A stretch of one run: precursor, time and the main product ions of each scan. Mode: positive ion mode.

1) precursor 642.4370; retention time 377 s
strong (>30%): 287.159 378.238 379.243
medium (5-30%): 285.150 288.164 289.167 319.191 339.254 343.223 361.232

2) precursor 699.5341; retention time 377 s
strong (>30%): 378.238 379.245
medium (5-30%): 274.113 291.153 343.166 343.220 360.226 395.213 606.097 650.736

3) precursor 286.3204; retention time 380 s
strong (>30%): 128.064 142.075 143.078 145.099 147.113 154.079 156.099 157.095 193.042 284.285

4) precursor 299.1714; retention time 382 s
strong (>30%): 233.146 297.181
medium (5-30%): 50.983 188.012 209.150 251.197 257.153 257.251 272.899 290.842

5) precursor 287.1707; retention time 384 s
strong (>30%): 156.135 159.116 179.106 193.831 197.023 220.932 274.163 285.147 285.188 285.295

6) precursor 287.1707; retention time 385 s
strong (>30%): 109.097 131.075 143.116 149.126 193.114 220.933 229.199 245.151 285.142 285.219

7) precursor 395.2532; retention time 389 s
strong (>30%): 110.032 207.094 223.128 233.149 235.128 249.144 307.149 361.232
medium (5-30%): 293.128 393.216

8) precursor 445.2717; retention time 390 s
strong (>30%): 245.115 246.112 285.143 385.233 413.234 443.239
medium (5-30%): 159.117 239.100 340.199 397.189

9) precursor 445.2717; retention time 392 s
strong (>30%): 105.069 205.081 245.110 285.141 325.214 367.224 385.234 386.240 397.195 413.225

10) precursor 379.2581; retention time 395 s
strong (>30%): 299.161 301.175
medium (5-30%): 101.001 145.053 155.082 162.106 162.138 302.178 354.050 361.230

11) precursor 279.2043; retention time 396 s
strong (>30%): 231.136 233.151
medium (5-30%): 109.062 145.098 153.084 171.113 187.144 203.142 234.156 277.176

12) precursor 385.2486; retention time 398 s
strong (>30%): 325.212 326.214
medium (5-30%): 199.148 344.251
weak (<5%): 171.112 287.155 327.220 369.273

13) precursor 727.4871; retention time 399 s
strong (>30%): 210.002 230.914 272.957 287.159 428.802 434.119 445.258 467.271 592.336 641.370

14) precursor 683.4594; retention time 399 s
strong (>30%): 385.232
medium (5-30%): 143.089 173.125 226.950 287.152 368.233 386.232 405.256 412.212 419.241

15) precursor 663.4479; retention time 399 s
strong (>30%): 325.212 385.232
medium (5-30%): 326.211 386.235 661.426
weak (<5%): 204.934 221.156 335.867 374.238 386.145

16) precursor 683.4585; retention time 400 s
strong (>30%): 211.207 247.144 303.203 323.261 325.212 366.917 385.234 386.238 402.240 621.922

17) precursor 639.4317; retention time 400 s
strong (>30%): 151.001 157.100 317.204 325.219 335.122 351.112 365.203 378.238 385.236 419.229

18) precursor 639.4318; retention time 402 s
strong (>30%): 317.216 335.124 359.230 375.210 378.236 637.180
medium (5-30%): 171.060 237.113 361.192 467.539

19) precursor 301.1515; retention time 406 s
strong (>30%): 78.996 107.047 145.106 159.115 205.159 215.186 259.279 267.126 299.160 299.205

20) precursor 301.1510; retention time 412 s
strong (>30%): 140.140 143.111 161.132 183.115 207.100 221.050 225.158 237.131 245.077 299.166

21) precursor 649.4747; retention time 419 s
strong (>30%): 170.975 199.104 245.119 317.172 335.259 341.207 342.230 343.229 358.232 418.761

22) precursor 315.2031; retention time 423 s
strong (>30%): 117.073 149.058 155.002 185.141 187.151 230.887 235.138 236.844 267.211 313.211

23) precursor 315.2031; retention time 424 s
strong (>30%): 60.019 105.067 121.098 183.223 249.959 257.158 281.148 300.226 313.168 313.206

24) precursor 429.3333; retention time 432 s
strong (>30%): 145.102 248.137 260.134 265.153 269.151 283.208 335.158 343.179 359.227 389.011

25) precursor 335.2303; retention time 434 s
strong (>30%): 234.157
medium (5-30%): 107.044 205.082 206.123 235.157 245.111 261.143 266.146 275.162 333.158

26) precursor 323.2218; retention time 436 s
strong (>30%): 121.061 125.019 153.090 181.112 184.130 190.114 235.133 249.145 253.116 263.159

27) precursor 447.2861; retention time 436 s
strong (>30%): 247.129 359.179
medium (5-30%): 207.099 223.127 248.133 269.001 287.161 301.178 341.172 429.251

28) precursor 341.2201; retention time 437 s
strong (>30%): 109.099 134.098 153.025 196.146 229.133 249.176 323.194 338.232 339.191 339.264

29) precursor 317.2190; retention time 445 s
strong (>30%): 315.193 315.225
medium (5-30%): 151.118 217.119 243.164 255.166 259.883 273.178 301.218 302.209

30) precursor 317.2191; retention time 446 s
strong (>30%): 301.215 315.193 315.228
medium (5-30%): 145.063 179.102 227.175 237.076 237.165 273.180 278.148

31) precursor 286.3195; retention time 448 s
strong (>30%): 284.329
medium (5-30%): 95.086 107.081 133.104 140.960 211.145 225.123 268.299 274.981 284.296

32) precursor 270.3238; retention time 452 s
strong (>30%): 113.132 135.005 140.986 171.089 185.139 210.049 211.136 223.171 261.162 268.262

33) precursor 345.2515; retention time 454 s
strong (>30%): 203.146 232.196 304.341 343.221
medium (5-30%): 63.987 163.172 219.263 233.225 244.305 326.353

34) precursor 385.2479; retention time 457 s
strong (>30%): 257.148 298.188
medium (5-30%): 217.117 218.125 258.150 299.192 315.191 327.190 339.187 367.221

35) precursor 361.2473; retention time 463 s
strong (>30%): 232.140 235.129 274.189 315.190
medium (5-30%): 233.150 234.156 249.145 264.135 316.195 343.225

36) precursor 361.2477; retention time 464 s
strong (>30%): 232.141 315.190
medium (5-30%): 135.077 233.145 234.159 235.129 264.130 273.143 275.159 343.224

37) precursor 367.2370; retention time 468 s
strong (>30%): 326.241 329.169
medium (5-30%): 191.034 191.136 289.732 326.217 327.247 328.251 330.171 347.284

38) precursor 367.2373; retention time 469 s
strong (>30%): 326.242 327.248 329.169
medium (5-30%): 91.052 140.983 163.103 199.151 235.126 328.249 349.328

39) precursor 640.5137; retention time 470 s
strong (>30%): 235.128 326.243 337.233
medium (5-30%): 236.132 327.245 329.169 338.235
weak (<5%): 263.159 319.222 339.241

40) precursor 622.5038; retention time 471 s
strong (>30%): 319.221
medium (5-30%): 317.206 319.177 320.224 326.244 327.247 329.207
weak (<5%): 287.172 321.232 325.163

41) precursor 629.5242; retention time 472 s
strong (>30%): 326.244
medium (5-30%): 319.223 327.247 328.248 329.169 329.204 330.211
weak (<5%): 226.950 331.221 337.246

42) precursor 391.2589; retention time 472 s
strong (>30%): 223.127 262.178
medium (5-30%): 119.087 159.115 161.057 164.074 251.198 263.175 318.247 389.269

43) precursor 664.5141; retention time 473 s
strong (>30%): 326.244 343.221 361.231 362.237
medium (5-30%): 233.113 327.247 330.203 337.234 349.228 495.277

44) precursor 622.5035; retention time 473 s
strong (>30%): 319.224
medium (5-30%): 320.226 326.245 329.202 620.435
weak (<5%): 161.972 317.210 321.226 337.231 619.442

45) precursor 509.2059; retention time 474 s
strong (>30%): 257.163 369.237 370.241 429.260
medium (5-30%): 296.217 431.264 432.270 449.163 450.160 507.318

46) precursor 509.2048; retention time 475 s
strong (>30%): 369.239 370.246 429.258 430.261
medium (5-30%): 143.085 200.122 296.213 362.218 380.197 451.159

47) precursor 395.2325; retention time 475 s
strong (>30%): 362.221 363.222
medium (5-30%): 155.101 167.032 186.098 262.176 319.226 347.198 348.705 392.276

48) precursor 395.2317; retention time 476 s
strong (>30%): 362.220
medium (5-30%): 186.098 319.216 326.250 337.239 347.194 348.196 363.223 364.223 393.243

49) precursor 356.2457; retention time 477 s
strong (>30%): 137.059 177.125
medium (5-30%): 138.061 161.096 165.126 178.132 193.118 283.194 306.251 313.288

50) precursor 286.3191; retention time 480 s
strong (>30%): 90.973 106.083 129.073 133.098 213.162 241.164 246.035 261.143 268.300 269.308

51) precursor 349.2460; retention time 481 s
strong (>30%): 347.251
medium (5-30%): 179.067 207.100 213.034 216.154 217.156 233.111 236.170 292.228 331.225

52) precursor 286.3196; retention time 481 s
strong (>30%): 117.073 119.096 133.100 183.112 220.935 223.112 223.153 226.741 267.207 284.294

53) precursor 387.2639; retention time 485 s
strong (>30%): 258.158 259.166 300.203 341.207
medium (5-30%): 217.120 260.167 342.215 369.236 385.231 385.273

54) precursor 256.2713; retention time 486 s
strong (>30%): 78.942 102.091 111.119 116.109 165.156 175.149 181.088 206.093 213.173 214.211

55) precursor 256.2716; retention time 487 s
strong (>30%): 105.001 137.095 144.132 171.118 180.010 181.158 187.148 192.101 232.129 237.114

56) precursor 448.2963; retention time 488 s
strong (>30%): 158.958 202.079 321.161 337.220 351.247 371.249 445.288 445.337 446.278 446.323

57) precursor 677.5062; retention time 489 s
strong (>30%): 351.249
medium (5-30%): 110.030 210.118 210.907 333.240 348.248 352.252 371.254 372.249 674.462

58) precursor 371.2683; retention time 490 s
strong (>30%): 369.238
medium (5-30%): 128.057 183.112 185.135 193.106 204.097 265.194 285.237 307.202 325.219

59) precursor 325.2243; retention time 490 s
strong (>30%): 109.099 145.107 149.126 151.108 159.122 177.135 241.133 241.182 277.216 323.221

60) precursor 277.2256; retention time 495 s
strong (>30%): 93.069 121.101 135.116 175.151 231.205 241.189 254.061 259.208 260.210 275.161

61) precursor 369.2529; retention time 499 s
strong (>30%): 95.086 164.114 171.118 208.063 260.124 277.210 289.194 309.687 326.213 349.329

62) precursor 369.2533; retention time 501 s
strong (>30%): 66.905 135.112 139.076 244.094 278.162 325.210 326.209 331.259 344.229 367.229

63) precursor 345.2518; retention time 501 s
strong (>30%): 119.083 137.056 143.086 161.093 189.088 203.177 265.195 283.203 301.215 329.252

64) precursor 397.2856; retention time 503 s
strong (>30%): 267.164 271.153 305.210 319.220 321.236 341.076 354.126 358.281 395.197 395.266

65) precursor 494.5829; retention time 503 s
strong (>30%): 175.112 226.954 230.171 257.158 314.706 363.210 378.906 460.322 477.303 491.318

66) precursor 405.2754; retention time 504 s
strong (>30%): 172.122 213.164 235.070 236.077 251.159 257.134 307.218 359.210 364.286 403.231

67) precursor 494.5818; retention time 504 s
strong (>30%): 137.055 242.278 257.230 265.100 283.170 345.249 378.940 430.925 458.316 460.329

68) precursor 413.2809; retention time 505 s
strong (>30%): 165.049 285.181 326.219 345.241 367.222 368.226 395.254 411.249
medium (5-30%): 286.178 366.218

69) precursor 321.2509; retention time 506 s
strong (>30%): 277.215 319.223
medium (5-30%): 119.091 135.123 151.111 163.147 231.207 259.205 278.216 303.227

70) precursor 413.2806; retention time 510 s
strong (>30%): 206.129 207.098 245.150 246.156 247.129 286.190 303.192 327.191 395.254
medium (5-30%): 328.189

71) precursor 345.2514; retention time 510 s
strong (>30%): 123.080 133.064 133.097 135.078 141.132 245.180 301.217 302.209 329.243 343.226

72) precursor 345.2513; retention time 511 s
strong (>30%): 149.056 199.118 329.246 343.223
medium (5-30%): 111.037 143.081 155.110 171.115 281.227 283.199

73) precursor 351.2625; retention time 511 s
strong (>30%): 349.269
medium (5-30%): 152.078 205.153 221.112 235.129
weak (<5%): 123.041 167.062 207.097 331.258 349.184

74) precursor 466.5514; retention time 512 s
strong (>30%): 101.888 133.065 183.083 187.112 213.086 243.279 246.125 365.211 424.208 464.323

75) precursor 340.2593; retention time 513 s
strong (>30%): 308.220
medium (5-30%): 116.069 197.187 277.215 280.224 309.224 312.247
weak (<5%): 97.097 128.062 268.259

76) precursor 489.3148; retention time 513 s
strong (>30%): 147.117 167.085 199.163 219.084 226.130 346.985 357.135 389.280 458.309 472.950

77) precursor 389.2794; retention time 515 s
strong (>30%): 260.171 301.175 302.181 371.257
medium (5-30%): 179.067 219.100 219.133 220.144 261.173 289.173

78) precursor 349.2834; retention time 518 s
strong (>30%): 191.103 303.228 347.249
medium (5-30%): 149.129 179.066 205.161 285.218 304.233 305.244 331.259

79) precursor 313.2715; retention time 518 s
strong (>30%): 175.074 179.135 229.187 231.065 249.216 260.152 272.294 276.077 280.203 293.238

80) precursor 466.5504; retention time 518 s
strong (>30%): 139.033 151.038 164.080 259.158 345.159 361.264 365.252 389.266 407.184 445.225

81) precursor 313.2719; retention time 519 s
strong (>30%): 158.981 169.062 228.098 251.191 271.165 271.277 272.153 284.206 311.201 311.249

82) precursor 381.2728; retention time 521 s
strong (>30%): 86.929 163.007 182.117 211.054 227.863 237.153 291.279 296.194 303.681 333.278

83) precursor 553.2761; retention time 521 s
strong (>30%): 109.066 212.174 262.217 280.897 309.277 310.178 325.277 362.213 400.179 550.342

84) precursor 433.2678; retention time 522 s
strong (>30%): 263.158 365.264 366.264 387.242
medium (5-30%): 226.949 347.254 365.314 376.229 388.248 431.331

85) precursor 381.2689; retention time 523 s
strong (>30%): 174.099 257.113 268.133 339.233 340.230 350.274 353.867 357.237 359.264 370.185

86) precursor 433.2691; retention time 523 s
strong (>30%): 263.159 365.263 387.248
medium (5-30%): 226.945 279.142 293.207 347.257 366.268 388.245 430.458

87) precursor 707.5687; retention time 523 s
strong (>30%): 263.160 365.265
medium (5-30%): 264.164 366.268 369.236
weak (<5%): 149.090 177.128 222.156 347.255 367.278

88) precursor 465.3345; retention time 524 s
strong (>30%): 365.263
medium (5-30%): 151.034 179.066 237.071 263.156 347.257 361.269 366.267 390.350 431.314

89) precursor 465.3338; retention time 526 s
strong (>30%): 347.248 365.264
medium (5-30%): 169.046 179.065 255.099 348.266 353.212 366.268 403.299 431.309

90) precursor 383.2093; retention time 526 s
strong (>30%): 93.069 139.076 147.115 181.157 285.311 340.226 348.236 353.253 381.255 381.265

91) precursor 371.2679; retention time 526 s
strong (>30%): 369.234
medium (5-30%): 121.098 133.104 169.101 170.988 263.247 296.202 327.238 331.255 369.293

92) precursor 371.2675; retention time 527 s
strong (>30%): 369.240
medium (5-30%): 117.071 196.782 209.111 231.168 279.225 309.218 327.227 355.259 369.289

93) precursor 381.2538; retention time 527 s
strong (>30%): 95.084 130.088 178.071 179.067 186.085 195.105 220.120 257.102 267.204 339.226

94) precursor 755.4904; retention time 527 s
strong (>30%): 235.128 365.264 413.264
medium (5-30%): 205.079 245.114 273.034 366.267 411.253 414.263 711.388

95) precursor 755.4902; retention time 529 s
strong (>30%): 235.128 365.264 413.263
medium (5-30%): 205.085 206.084 255.168 395.248 414.273 711.374 712.387

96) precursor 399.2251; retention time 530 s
strong (>30%): 119.087 145.104 156.139 187.112 201.083 219.098 337.256 365.166 376.654 397.268

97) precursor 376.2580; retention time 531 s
strong (>30%): 156.136 311.235 374.273
medium (5-30%): 143.087 157.139 181.101 261.144 329.246 373.273 374.212

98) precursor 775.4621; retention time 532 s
strong (>30%): 399.209
medium (5-30%): 191.092 210.017 226.949 366.270 377.253 400.211 401.207 461.294 519.366

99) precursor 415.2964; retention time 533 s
strong (>30%): 245.148 286.190 327.192 397.268
medium (5-30%): 246.156 249.144 285.182 303.190 328.195 413.184

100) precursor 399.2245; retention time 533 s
strong (>30%): 153.068 198.033 257.190 258.198 299.170 327.798 381.304 383.255 397.265 397.306

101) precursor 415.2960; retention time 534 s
strong (>30%): 245.148 286.188 327.193
medium (5-30%): 285.176 287.193 303.192 315.189 347.251 397.267 413.183

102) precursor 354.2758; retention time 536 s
strong (>30%): 308.220
medium (5-30%): 130.084 197.187 280.226 309.222 326.265
weak (<5%): 198.195 310.224 313.292 331.300

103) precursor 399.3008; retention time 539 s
strong (>30%): 131.089 189.034 219.093 243.078 274.186 282.976 305.213 315.186 340.286 359.298

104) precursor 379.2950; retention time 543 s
strong (>30%): 263.160
medium (5-30%): 123.040 163.109 231.102 233.158 264.163 277.174 305.208 376.243 377.245

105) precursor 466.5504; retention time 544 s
strong (>30%): 138.099 242.282 285.086 301.221 307.094 352.301 449.360 449.402 459.275 464.197

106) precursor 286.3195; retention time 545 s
strong (>30%): 105.069 113.037 120.982 160.988 217.884 243.248 284.292 284.334

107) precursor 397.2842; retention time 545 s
strong (>30%): 116.985 169.013 194.964 302.760 322.129 349.186 367.199 368.189 381.316 395.288

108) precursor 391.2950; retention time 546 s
strong (>30%): 220.141 262.189 263.159
medium (5-30%): 177.122 291.193 303.191 304.195 373.272 374.273 389.265

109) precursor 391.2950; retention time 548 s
strong (>30%): 220.141 261.144 262.187 263.159 303.193 373.272
medium (5-30%): 221.149 250.147 262.151 389.263

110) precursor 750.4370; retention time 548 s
strong (>30%): 709.378 710.384 711.376
medium (5-30%): 187.107 203.100 235.127 294.003 296.208 391.280 712.374

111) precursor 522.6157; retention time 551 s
strong (>30%): 164.914 184.892 207.109 217.024 246.182 337.757 353.228 430.666 433.305 483.354

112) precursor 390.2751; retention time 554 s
strong (>30%): 209.111 221.113 261.141 262.153 303.198 351.287 352.296 355.246 373.271 374.270

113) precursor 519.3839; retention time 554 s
strong (>30%): 121.058 193.120 233.118 270.315 333.247 344.169 370.245 479.344 481.362 517.330

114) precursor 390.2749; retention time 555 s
strong (>30%): 165.092 179.065 207.095 221.112 233.151 247.141 261.141 303.191 351.286 353.246

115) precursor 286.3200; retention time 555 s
strong (>30%): 284.292
medium (5-30%): 178.166 189.157 209.049 220.927 221.109 225.060 246.994 268.295

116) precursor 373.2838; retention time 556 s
strong (>30%): 137.104 171.097 181.098 185.095 192.147 229.193 233.233 259.283 371.152 371.250

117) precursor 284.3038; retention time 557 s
strong (>30%): 97.101 149.130 153.126 156.137 207.790 208.135 228.128 234.186 268.230 282.276

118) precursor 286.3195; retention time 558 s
strong (>30%): 284.291
medium (5-30%): 151.147 159.004 201.097 207.134 217.017 226.217 245.058 252.173 267.061

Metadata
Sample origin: Cyanobacteria
MS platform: maXis
Preparation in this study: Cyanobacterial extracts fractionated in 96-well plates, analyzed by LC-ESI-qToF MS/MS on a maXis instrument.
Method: LC-ESI-qToF MS/MS, maXis
Data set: Cyanobacteria
MassIVE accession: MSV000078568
